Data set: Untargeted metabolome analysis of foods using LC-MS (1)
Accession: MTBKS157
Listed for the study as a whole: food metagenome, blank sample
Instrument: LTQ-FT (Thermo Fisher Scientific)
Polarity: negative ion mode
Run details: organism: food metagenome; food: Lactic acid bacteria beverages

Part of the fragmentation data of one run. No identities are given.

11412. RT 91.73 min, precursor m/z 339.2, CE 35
[323.2,28]
[322.1,4]
[321.3,100]
[311.2,4]
[303.3,3]
[295.2,7]
[285.1,4]
[279.3,3]
[277.2,4]
[275.5,3]
[271.3,11]
[267.1,3]
[240.0,3]
[238.9,3]
[198.0,3]
[197.1,7]
[183.9,8]
[183.1,61]

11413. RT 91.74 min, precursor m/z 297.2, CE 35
[297.3,8]
[281.2,10]
[279.3,100]
[261.8,33]
[253.4,100]
[252.8,18]
[251.1,20]
[237.3,9]
[233.3,9]
[225.2,17]
[219.2,6]
[212.1,6]
[198.2,7]
[197.0,14]
[185.0,26]
[184.1,19]
[183.0,93]
[171.0,12]

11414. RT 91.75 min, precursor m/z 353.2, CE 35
[337.9,3]
[337.1,34]
[335.4,100]
[325.4,6]
[315.6,3]
[309.2,10]
[307.0,3]
[295.2,2]
[293.1,3]
[291.3,5]
[290.2,2]
[285.1,2]
[259.3,12]
[245.3,2]
[241.5,3]
[237.2,3]

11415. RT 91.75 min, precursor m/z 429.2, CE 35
[413.3,17]
[411.2,100]
[410.3,60]
[394.4,21]
[393.5,36]
[384.8,21]
[383.2,51]
[381.2,19]
[375.0,16]
[371.3,25]
[369.4,34]
[359.1,15]
[357.5,16]
[341.3,39]
[339.4,87]
[335.3,17]
[325.2,30]
[215.2,22]

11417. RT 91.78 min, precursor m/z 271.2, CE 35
[255.1,6]
[253.3,100]
[251.3,5]
[241.2,2]
[235.2,14]
[229.0,3]
[227.1,17]
[225.3,58]
[213.0,3]
[211.2,3]
[209.2,5]
[207.2,3]
[199.2,3]
[197.2,22]
[193.2,3]
[183.0,8]
[135.0,4]
[118.7,2]

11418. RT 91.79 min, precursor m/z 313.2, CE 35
[313.3,8]
[298.2,4]
[296.9,5]
[295.2,100]
[294.6,15]
[277.1,12]
[269.3,15]
[267.3,12]
[253.2,50]
[251.2,69]
[235.4,6]
[233.3,4]
[227.2,6]
[199.2,3]
[197.1,4]
[185.0,16]
[184.0,4]
[182.9,4]

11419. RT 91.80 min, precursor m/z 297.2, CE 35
[281.3,4]
[279.2,62]
[261.9,14]
[255.2,6]
[253.3,100]
[241.1,3]
[235.3,5]
[233.3,11]
[227.1,4]
[225.3,6]
[198.2,5]
[197.1,14]
[185.0,17]
[184.0,25]
[183.0,68]
[171.1,4]
[170.2,3]
[169.0,3]

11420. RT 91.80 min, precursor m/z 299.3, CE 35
[284.1,21]
[283.1,62]
[281.2,100]
[271.1,8]
[270.0,8]
[264.0,14]
[263.2,16]
[262.0,8]
[255.0,34]
[253.3,55]
[237.1,13]
[227.3,11]
[225.2,9]
[209.1,11]
[199.1,8]
[185.0,18]
[157.1,8]
[86.8,8]

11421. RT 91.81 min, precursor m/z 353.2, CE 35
[337.2,21]
[336.4,5]
[335.3,100]
[325.3,3]
[317.1,3]
[309.3,5]
[295.3,3]
[277.3,2]
[259.3,8]

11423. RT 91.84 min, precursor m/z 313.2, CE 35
[297.5,8]
[295.3,100]
[286.2,2]
[285.5,5]
[277.1,8]
[270.3,2]
[269.2,36]
[267.4,11]
[253.3,73]
[251.3,59]
[249.4,6]
[237.5,2]
[235.4,4]
[233.1,9]
[219.5,3]
[213.3,8]
[185.2,16]
[172.1,3]

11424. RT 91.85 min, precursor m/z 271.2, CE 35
[271.1,5]
[257.1,4]
[255.0,9]
[253.3,100]
[235.1,13]
[229.1,2]
[227.1,31]
[225.3,94]
[217.3,2]
[213.1,3]
[211.0,8]
[210.2,3]
[209.4,4]
[197.2,23]
[167.0,4]
[155.2,2]
[151.1,3]
[93.1,4]

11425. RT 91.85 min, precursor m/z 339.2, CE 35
[339.3,7]
[323.3,31]
[321.2,100]
[311.4,5]
[295.2,11]
[277.6,3]
[275.3,7]
[271.2,8]
[269.1,3]
[261.4,4]
[239.2,3]
[212.1,8]
[211.2,3]
[198.1,2]
[197.2,6]
[184.0,12]
[183.1,71]
[169.8,3]

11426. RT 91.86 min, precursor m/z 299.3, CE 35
[284.1,8]
[283.0,28]
[281.3,100]
[272.0,5]
[271.2,9]
[267.0,8]
[263.8,6]
[262.9,6]
[256.2,8]
[255.3,34]
[254.5,12]
[253.3,37]
[241.2,8]
[237.3,7]
[226.8,5]
[211.1,6]
[206.8,4]
[185.0,9]

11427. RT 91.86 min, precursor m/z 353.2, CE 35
[338.1,2]
[337.4,18]
[336.8,7]
[335.2,100]
[317.2,4]
[309.3,10]
[307.1,4]
[295.4,3]
[291.1,3]
[259.3,12]
[257.3,4]
[179.2,2]

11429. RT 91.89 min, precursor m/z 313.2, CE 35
[313.2,4]
[297.3,8]
[295.3,100]
[294.2,6]
[285.2,4]
[277.1,4]
[270.0,6]
[269.3,35]
[267.3,15]
[253.3,62]
[251.3,41]
[249.3,7]
[241.3,4]
[223.2,5]
[213.2,7]
[197.2,6]
[186.7,5]
[184.9,14]

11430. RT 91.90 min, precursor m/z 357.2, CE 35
[341.3,19]
[340.7,3]
[339.2,100]
[323.4,5]
[315.3,2]
[313.3,4]
[299.3,5]
[297.2,5]
[285.4,2]
[283.6,3]
[273.2,2]
[271.3,5]
[263.3,4]
[259.2,3]
[257.2,4]
[243.1,4]
[229.1,4]
[203.2,2]

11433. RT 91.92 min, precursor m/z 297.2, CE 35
[297.3,4]
[280.1,5]
[279.2,70]
[269.3,5]
[262.0,6]
[261.2,6]
[255.2,5]
[253.2,100]
[239.1,6]
[233.1,5]
[225.3,7]
[211.1,6]
[198.1,5]
[185.2,6]
[183.8,15]
[183.0,84]
[170.1,7]
[163.9,4]

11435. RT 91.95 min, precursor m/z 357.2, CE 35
[341.4,26]
[339.3,100]
[325.0,3]
[323.4,6]
[315.4,4]
[313.7,3]
[311.4,3]
[310.7,3]
[299.3,2]
[297.3,9]
[285.3,10]
[283.4,3]
[271.2,3]
[257.2,2]
[243.3,4]
[229.0,5]
[215.2,4]
[201.1,4]

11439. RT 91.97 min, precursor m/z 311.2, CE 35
[311.3,17]
[295.8,3]
[293.3,65]
[269.3,3]
[267.3,11]
[253.8,4]
[249.3,50]
[247.2,20]
[239.2,3]
[212.1,4]
[199.0,5]
[198.1,7]
[197.1,15]
[184.0,25]
[183.0,100]
[170.1,7]

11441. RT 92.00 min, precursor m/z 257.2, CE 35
[257.0,7]
[241.1,29]
[239.1,79]
[229.1,26]
[227.2,4]
[220.9,34]
[215.1,7]
[213.1,31]
[211.9,4]
[211.3,100]
[197.3,17]
[195.3,5]
[190.9,11]
[183.1,6]
[177.1,19]
[159.1,3]
[153.3,4]
[110.5,6]

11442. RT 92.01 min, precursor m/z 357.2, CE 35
[341.4,20]
[340.1,3]
[339.3,100]
[313.3,5]
[299.3,4]
[297.4,7]
[285.3,6]
[273.1,2]
[271.3,6]
[269.2,3]
[259.2,2]
[257.2,3]
[243.3,5]
[231.2,3]
[229.2,3]
[215.2,4]
[199.0,3]
[171.1,2]

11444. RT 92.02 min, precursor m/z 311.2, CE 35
[311.2,16]
[293.2,44]
[267.2,10]
[249.3,45]
[248.2,5]
[247.3,15]
[239.1,2]
[225.1,2]
[212.1,3]
[211.2,5]
[198.0,9]
[197.1,10]
[183.9,19]
[183.0,100]
[170.0,4]

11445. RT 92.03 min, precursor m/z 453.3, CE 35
[436.6,4]
[435.4,9]
[434.8,4]
[409.7,3]
[407.3,100]
[391.7,3]
[201.0,7]

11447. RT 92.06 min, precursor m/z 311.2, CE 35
[311.2,12]
[293.2,25]
[283.3,4]
[267.1,12]
[249.2,47]
[248.3,5]
[247.3,20]
[239.1,5]
[227.2,3]
[198.2,4]
[197.0,7]
[183.9,14]
[183.0,100]
[169.9,2]

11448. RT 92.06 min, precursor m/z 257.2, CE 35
[242.2,11]
[241.2,40]
[240.2,7]
[239.0,100]
[220.8,19]
[214.0,12]
[213.1,29]
[211.2,52]
[199.0,12]
[195.1,10]
[186.8,4]
[183.0,10]
[179.2,4]
[177.0,4]
[159.0,9]
[141.2,3]
[93.2,5]
[89.1,6]

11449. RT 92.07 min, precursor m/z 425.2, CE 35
[407.4,100]
[406.3,11]
[395.1,6]
[390.3,9]
[389.2,30]
[383.3,13]
[381.6,16]
[380.8,7]
[363.3,17]
[353.4,9]
[339.4,9]
[313.2,8]
[309.5,7]
[287.2,12]
[201.0,12]
[198.0,11]
[197.0,8]
[169.1,8]

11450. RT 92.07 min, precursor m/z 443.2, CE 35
[427.0,15]
[425.4,82]
[407.3,22]
[399.9,11]
[399.2,16]
[397.3,23]
[389.4,16]
[388.3,15]
[387.4,100]
[374.3,14]
[353.3,29]
[339.3,18]
[324.0,13]
[295.2,10]
[283.2,14]
[279.3,16]
[277.3,27]
[230.9,15]

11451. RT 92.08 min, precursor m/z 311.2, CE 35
[311.2,11]
[293.3,40]
[267.3,11]
[265.1,2]
[254.0,2]
[253.2,4]
[249.4,52]
[248.6,9]
[247.3,12]
[239.0,2]
[237.2,3]
[226.1,2]
[198.0,9]
[197.1,10]
[185.0,2]
[184.0,20]
[183.0,100]
[170.0,3]

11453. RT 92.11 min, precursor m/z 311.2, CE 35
[311.3,17]
[293.2,46]
[267.3,11]
[253.3,2]
[249.2,45]
[248.2,3]
[247.2,19]
[239.2,7]
[227.0,2]
[225.2,2]
[211.3,3]
[198.2,7]
[197.1,10]
[184.0,15]
[183.0,100]
[170.0,5]

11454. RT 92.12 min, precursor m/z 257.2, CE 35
[241.3,15]
[240.3,5]
[239.2,100]
[230.1,6]
[229.1,2]
[220.9,20]
[215.3,8]
[213.2,46]
[211.3,39]
[197.3,6]
[195.3,14]
[185.0,6]
[183.1,5]
[179.1,4]
[172.9,10]
[171.2,2]
[155.1,4]
[92.9,8]

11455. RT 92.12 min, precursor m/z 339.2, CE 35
[339.4,9]
[323.4,36]
[322.2,3]
[321.3,100]
[311.2,3]
[297.2,4]
[295.3,14]
[293.0,3]
[283.3,5]
[281.2,4]
[276.9,6]
[271.4,8]
[239.2,9]
[196.9,5]
[184.1,15]
[183.0,67]
[170.1,7]
[156.2,3]

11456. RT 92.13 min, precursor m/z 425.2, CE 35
[411.5,6]
[408.4,9]
[407.3,100]
[389.4,8]
[383.4,9]
[381.4,7]
[380.4,12]
[379.5,11]
[371.4,5]
[367.4,15]
[365.0,19]
[353.4,4]
[313.3,6]
[305.4,6]
[304.2,4]
[297.5,5]
[257.3,7]
[181.2,5]

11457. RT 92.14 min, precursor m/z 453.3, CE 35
[435.8,12]
[435.1,12]
[418.5,3]
[409.4,8]
[407.4,100]
[400.3,2]
[391.1,4]
[365.2,2]
[335.3,2]
[299.6,2]
[201.0,4]

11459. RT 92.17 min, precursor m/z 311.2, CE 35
[311.3,19]
[293.2,37]
[282.4,2]
[267.3,12]
[253.4,3]
[249.3,52]
[248.1,3]
[247.3,16]
[240.0,3]
[239.2,2]
[227.3,3]
[225.1,10]
[211.9,5]
[198.1,5]
[197.1,8]
[184.1,16]
[183.0,100]
[169.9,7]

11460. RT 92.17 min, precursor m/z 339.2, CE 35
[339.2,6]
[323.3,21]
[322.7,6]
[321.2,100]
[311.1,4]
[303.4,3]
[294.9,6]
[279.5,4]
[275.4,6]
[271.3,10]
[255.1,5]
[240.1,2]
[198.0,3]
[197.1,4]
[184.0,11]
[183.1,62]
[170.1,3]
[169.2,3]

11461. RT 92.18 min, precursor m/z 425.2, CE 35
[408.2,18]
[407.1,100]
[389.2,17]
[383.3,40]
[381.3,8]
[380.5,17]
[379.3,18]
[370.4,9]
[365.2,14]
[363.7,18]
[357.4,10]
[355.3,8]
[349.4,15]
[341.0,22]
[311.4,12]
[299.1,18]
[245.9,9]
[197.1,9]

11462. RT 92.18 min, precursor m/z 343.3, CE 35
[343.5,6]
[327.9,3]
[327.1,3]
[325.3,100]
[311.2,14]
[307.1,3]
[300.0,2]
[299.0,11]
[296.9,2]
[283.1,2]
[281.5,2]
[271.4,6]
[263.6,5]
[255.4,3]
[227.1,3]
[180.8,4]
[179.0,3]

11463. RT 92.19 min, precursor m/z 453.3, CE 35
[439.0,3]
[435.2,17]
[434.3,4]
[407.4,100]
[200.7,5]

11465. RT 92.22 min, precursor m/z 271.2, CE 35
[257.0,2]
[255.1,7]
[253.2,100]
[235.2,13]
[229.0,4]
[227.1,12]
[225.2,50]
[215.4,2]
[209.2,10]
[201.0,3]
[191.1,2]
[187.0,3]
[185.1,6]
[95.0,4]
[84.8,2]

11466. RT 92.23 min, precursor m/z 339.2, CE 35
[339.1,3]
[323.3,18]
[321.3,100]
[311.3,3]
[303.4,2]
[295.5,5]
[294.9,5]
[293.3,2]
[281.0,4]
[277.3,5]
[275.3,2]
[271.3,8]
[269.3,2]
[211.0,2]
[197.1,10]
[184.0,10]
[183.0,50]
[169.7,2]

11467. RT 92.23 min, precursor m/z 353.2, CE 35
[337.3,32]
[336.2,9]
[335.2,100]
[325.3,4]
[317.1,3]
[309.2,9]
[307.4,2]
[297.1,2]
[291.6,3]
[285.2,3]
[277.3,5]
[269.0,2]
[267.3,3]
[259.3,13]
[183.1,4]

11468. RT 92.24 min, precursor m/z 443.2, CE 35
[427.3,7]
[426.2,7]
[425.3,67]
[411.2,7]
[407.2,14]
[399.2,24]
[397.3,13]
[389.4,38]
[388.1,13]
[387.4,100]
[384.3,7]
[383.5,8]
[375.4,17]
[367.3,7]
[353.4,18]
[219.4,12]
[175.9,8]
[147.1,6]

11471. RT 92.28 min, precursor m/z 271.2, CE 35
[255.1,4]
[253.2,100]
[251.2,7]
[241.2,4]
[235.3,15]
[227.8,2]
[227.1,18]
[225.3,54]
[211.0,3]
[197.4,3]
[155.2,2]
[123.1,2]

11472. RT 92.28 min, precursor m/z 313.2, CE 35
[313.2,4]
[297.2,13]
[296.2,4]
[295.2,100]
[269.3,37]
[267.3,16]
[253.2,50]
[251.2,57]
[249.4,9]
[241.3,7]
[229.1,4]
[225.5,5]
[219.0,4]
[213.1,7]
[197.2,7]
[185.9,4]
[185.0,23]
[182.9,4]

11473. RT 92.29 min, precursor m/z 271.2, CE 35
[256.0,6]
[255.2,90]
[244.0,3]
[243.1,3]
[237.3,7]
[236.1,6]
[235.0,5]
[230.1,3]
[229.2,23]
[227.2,7]
[217.2,4]
[216.0,4]
[213.2,7]
[211.2,100]
[188.9,4]
[185.1,3]
[169.0,5]
[161.1,3]

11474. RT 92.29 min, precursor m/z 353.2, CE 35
[353.1,5]
[337.4,16]
[336.6,8]
[335.3,100]
[325.2,2]
[309.2,8]
[307.2,3]
[295.1,3]
[291.4,3]
[259.3,13]

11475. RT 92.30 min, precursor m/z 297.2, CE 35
[297.4,4]
[280.1,4]
[279.3,52]
[261.7,4]
[254.5,4]
[253.3,100]
[239.1,3]
[237.2,5]
[233.2,13]
[225.3,3]
[211.2,8]
[198.0,6]
[197.2,5]
[185.0,14]
[184.0,19]
[183.1,54]
[171.1,4]
[170.2,4]

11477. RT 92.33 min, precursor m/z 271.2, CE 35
[255.2,7]
[253.2,100]
[243.2,6]
[235.2,7]
[227.1,10]
[225.2,39]
[209.3,9]
[156.9,3]

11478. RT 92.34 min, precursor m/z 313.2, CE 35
[313.2,10]
[297.2,11]
[296.1,7]
[295.2,100]
[269.0,31]
[267.8,7]
[267.1,17]
[253.3,30]
[251.4,72]
[247.3,8]
[241.1,8]
[233.1,5]
[219.2,11]
[199.9,4]
[199.2,4]
[197.2,7]
[186.2,5]
[185.0,21]

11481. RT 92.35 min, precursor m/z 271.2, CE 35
[257.1,7]
[256.2,9]
[255.2,100]
[253.1,6]
[237.2,7]
[229.1,32]
[227.0,3]
[215.9,2]
[214.9,10]
[213.1,9]
[211.3,93]
[199.2,4]
[196.9,4]
[179.2,5]
[177.1,3]
[159.0,3]
[116.7,3]
[93.0,4]

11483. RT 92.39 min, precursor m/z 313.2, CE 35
[297.1,3]
[296.3,5]
[295.2,100]
[293.9,9]
[285.3,9]
[269.1,24]
[267.2,16]
[253.3,42]
[251.3,72]
[249.3,4]
[241.1,7]
[233.1,4]
[211.2,4]
[186.1,7]
[185.1,13]
[184.1,4]
[183.0,3]
[130.1,4]

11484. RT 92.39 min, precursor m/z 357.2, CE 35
[341.3,29]
[339.2,100]
[323.3,8]
[315.4,3]
[313.2,5]
[301.4,3]
[299.3,5]
[297.5,4]
[285.2,4]
[283.3,3]
[273.3,3]
[257.1,2]
[255.3,3]
[229.2,4]
[198.9,2]
[187.1,3]
[171.0,3]

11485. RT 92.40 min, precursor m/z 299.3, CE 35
[284.0,7]
[283.0,16]
[281.3,100]
[280.5,7]
[271.2,7]
[267.1,14]
[263.4,7]
[262.0,7]
[255.3,25]
[253.2,84]
[243.4,8]
[237.2,31]
[227.1,17]
[225.2,9]
[221.3,8]
[205.1,6]
[198.9,8]
[130.1,5]

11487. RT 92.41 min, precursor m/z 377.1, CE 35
[359.2,41]
[345.3,5]
[343.6,3]
[341.1,100]
[335.2,2]
[333.4,4]
[331.1,2]
[319.0,3]
[315.3,4]
[309.1,2]
[303.6,2]
[281.1,3]
[261.1,2]
[247.2,2]
[241.4,3]
[215.1,9]
[179.0,6]
[161.0,11]

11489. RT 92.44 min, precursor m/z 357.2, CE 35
[341.3,25]
[339.3,100]
[323.3,9]
[315.1,9]
[313.2,8]
[299.3,6]
[298.7,2]
[297.2,4]
[285.3,5]
[271.2,3]
[263.3,2]
[257.2,3]
[255.2,4]
[241.3,3]
[229.2,3]
[215.1,6]
[185.0,4]
[172.9,3]

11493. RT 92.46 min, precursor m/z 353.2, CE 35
[337.3,16]
[335.4,100]
[325.4,4]
[309.3,11]
[307.3,4]
[291.3,5]
[259.3,10]

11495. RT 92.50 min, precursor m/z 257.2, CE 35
[242.7,5]
[241.1,31]
[240.1,10]
[239.2,100]
[228.9,15]
[221.1,35]
[213.1,39]
[211.3,22]
[197.1,6]
[196.2,5]
[195.1,15]
[187.2,4]
[183.3,6]
[171.1,6]
[157.1,4]
[145.2,6]
[127.0,12]
[125.0,6]

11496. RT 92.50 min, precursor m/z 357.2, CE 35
[341.3,29]
[340.3,3]
[339.2,100]
[323.4,3]
[313.3,6]
[301.2,3]
[299.3,5]
[297.4,5]
[287.2,3]
[285.1,6]
[283.3,4]
[271.3,6]
[257.2,8]
[255.2,8]
[215.2,6]
[201.1,5]
[187.0,3]
[185.1,4]

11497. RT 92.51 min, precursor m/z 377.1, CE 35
[361.4,3]
[359.3,18]
[358.7,23]
[344.2,3]
[341.2,100]
[333.3,6]
[330.2,5]
[305.7,2]
[303.1,2]
[297.2,2]
[276.3,2]
[269.1,2]
[266.9,2]
[214.9,2]
[179.4,3]

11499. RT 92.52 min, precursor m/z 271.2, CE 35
[257.2,3]
[255.2,67]
[253.4,3]
[244.8,3]
[237.2,3]
[235.2,4]
[229.1,11]
[228.0,2]
[227.1,4]
[217.4,3]
[214.9,15]
[213.2,9]
[211.3,100]
[200.8,5]
[179.1,7]
[165.1,7]
[144.1,4]
[92.8,5]

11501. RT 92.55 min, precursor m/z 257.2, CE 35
[241.2,12]
[240.1,3]
[239.1,100]
[229.2,8]
[227.1,2]
[220.9,22]
[213.2,18]
[211.2,63]
[201.3,7]
[199.1,3]
[195.2,13]
[186.1,3]
[173.0,7]
[157.1,3]
[153.0,10]
[125.0,7]
[98.0,7]
[95.0,2]

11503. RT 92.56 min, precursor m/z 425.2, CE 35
[408.1,11]
[407.2,100]
[403.8,14]
[394.2,7]
[389.2,9]
[381.0,11]
[379.2,14]
[365.1,13]
[357.1,12]
[353.2,21]
[351.5,17]
[350.0,7]
[341.4,20]
[331.4,10]
[323.3,8]
[284.1,6]
[259.5,10]
[155.0,10]

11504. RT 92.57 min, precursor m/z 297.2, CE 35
[279.2,67]
[262.1,5]
[253.2,100]
[239.0,5]
[237.3,3]
[235.2,3]
[234.1,2]
[233.0,5]
[227.2,6]
[225.4,13]
[212.0,4]
[199.2,3]
[197.9,6]
[197.1,8]
[185.1,4]
[184.0,13]
[183.0,60]
[181.5,3]

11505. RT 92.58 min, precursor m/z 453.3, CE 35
[435.4,15]
[434.8,9]
[410.0,3]
[407.4,100]
[393.3,3]
[391.5,3]
[390.5,5]
[389.4,4]
[384.3,2]
[265.4,2]
[200.9,6]

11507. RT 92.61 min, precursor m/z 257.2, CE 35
[242.1,5]
[241.1,26]
[240.1,4]
[239.1,100]
[229.0,9]
[221.9,5]
[218.8,5]
[213.1,84]
[211.3,54]
[199.1,5]
[197.2,10]
[195.4,18]
[189.0,6]
[185.4,8]
[149.1,4]
[114.0,7]
[93.0,7]
[86.7,6]

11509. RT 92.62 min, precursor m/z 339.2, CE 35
[339.3,7]
[323.2,28]
[321.9,4]
[321.2,100]
[311.2,9]
[295.2,15]
[277.3,7]
[275.3,6]
[271.1,17]
[268.5,7]
[239.1,3]
[211.0,4]
[197.0,8]
[184.1,7]
[183.0,71]
[170.0,3]
[129.0,3]
[119.1,4]

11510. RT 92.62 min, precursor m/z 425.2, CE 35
[408.2,11]
[407.3,100]
[405.3,8]
[389.4,12]
[381.3,8]
[367.2,21]
[365.2,9]
[364.2,9]
[363.6,12]
[355.4,13]
[353.4,26]
[345.3,12]
[341.3,11]
[334.9,8]
[299.3,11]
[270.2,7]
[253.3,14]
[145.0,8]

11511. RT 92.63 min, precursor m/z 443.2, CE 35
[425.3,33]
[424.6,19]
[415.4,21]
[407.3,10]
[406.3,9]
[399.7,8]
[398.3,18]
[397.4,22]
[389.5,19]
[387.5,100]
[384.2,12]
[353.4,23]
[348.4,10]
[345.4,7]
[327.4,9]
[313.4,11]
[185.3,16]
[178.9,15]

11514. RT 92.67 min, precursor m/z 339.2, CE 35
[339.3,8]
[323.3,26]
[321.2,100]
[295.3,14]
[277.3,9]
[275.3,2]
[271.4,10]
[267.2,2]
[245.4,4]
[239.0,2]
[225.0,4]
[212.1,4]
[198.2,3]
[197.0,8]
[183.9,8]
[183.0,69]
[169.9,4]
[139.3,2]

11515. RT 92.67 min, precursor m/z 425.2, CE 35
[409.2,18]
[408.3,10]
[407.3,100]
[406.4,8]
[389.1,11]
[381.1,10]
[371.2,14]
[365.4,12]
[362.9,12]
[361.2,7]
[353.3,12]
[345.1,7]
[341.0,9]
[331.5,15]
[327.6,16]
[306.5,12]
[204.0,10]
[187.0,8]

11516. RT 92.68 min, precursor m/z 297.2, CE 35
[297.3,10]
[279.3,86]
[261.8,23]
[253.2,100]
[251.2,4]
[239.3,8]
[237.0,7]
[235.3,4]
[233.3,9]
[225.9,5]
[224.9,3]
[198.1,5]
[195.0,5]
[185.1,13]
[184.1,15]
[183.0,85]
[170.0,7]
[168.0,5]

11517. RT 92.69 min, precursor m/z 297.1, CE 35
[297.1,5]
[281.3,6]
[279.1,55]
[261.9,22]
[253.2,100]
[252.5,4]
[237.2,6]
[235.2,4]
[233.0,5]
[225.2,7]
[207.1,6]
[198.1,9]
[197.1,9]
[185.2,14]
[184.0,6]
[183.1,79]
[169.9,3]
[141.0,4]

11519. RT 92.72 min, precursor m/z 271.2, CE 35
[253.2,100]
[235.2,24]
[227.1,6]
[225.2,47]
[211.2,5]
[183.2,3]
[171.3,2]

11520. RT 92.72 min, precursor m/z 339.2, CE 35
[323.2,27]
[321.3,100]
[311.5,5]
[295.3,6]
[284.8,2]
[282.9,5]
[277.4,6]
[275.0,5]
[271.3,7]
[225.0,3]
[198.2,2]
[197.3,5]
[184.0,10]
[183.0,67]
[170.0,4]
